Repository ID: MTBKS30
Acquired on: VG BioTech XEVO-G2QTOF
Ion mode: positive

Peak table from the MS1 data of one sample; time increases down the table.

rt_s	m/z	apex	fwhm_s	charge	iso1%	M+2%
311	591.157	1.9e2	1	-	-	-
311	471.274	1.8e2	1	-	-	-
311	677.276	1.2e2	2	-	-	-
311	331.213	2.0e2	2	-	-	-
311	182.985	2.0e2	5	-	-	-
311	195.137	1.7e2	6	-	-	-
311	163.036	1.4e2	6	-	-	-
311	439.292	1.4e2	5	-	-	-
311	315.148	1.4e2	3	-	-	-
311	572.283	2.6e2	5	-	-	-
311	111.519	1.9e2	7	-	-	-
311	583.216	1.4e2	3	-	-	-
313	573.276	2.7e2	4	-	-	-
313	449.326	2.0e2	3	-	-	-
313	142.122	1.8e2	11	-	-	-
313	155.108	1.7e2	6	-	-	-
313	535.234	2.0e2	4	-	-	-
314	404.187	3.3e2	6	-	-	-
314	125.059	1.6e2	12	-	-	-
314	277.633	4.0e2	4	-	-	-
314	549.214	3.0e2	4	-	-	-
314	302.181	2.4e2	4	-	-	-
314	169.978	2.4e2	14	-	-	-
314	130.049	1.6e2	6	-	-	-
314	405.263	1.4e2	6	-	-	-
314	199.989	1.2e2	6	-	-	-
315	584.363	3.5e2	3	-	-	-
315	469.256	2.8e2	5	-	-	-
315	612.290	2.0e2	5	-	-	-
315	265.154	2.0e2	5	-	-	-
315	574.273	1.1e2	5	-	-	-
317	361.654	3.8e2	3	-	-	-
317	624.262	2.7e2	6	-	-	-
317	308.093	2.3e2	6	-	-	-
317	435.250	1.7e2	6	-	-	-
317	154.990	1.5e2	8	-	-	-
318	389.182	1.4e2	4	-	-	-
321	568.237	3.6e2	6	-	-	-
321	485.257	3.6e2	5	1	33	-
321	433.238	3.0e2	6	-	-	-
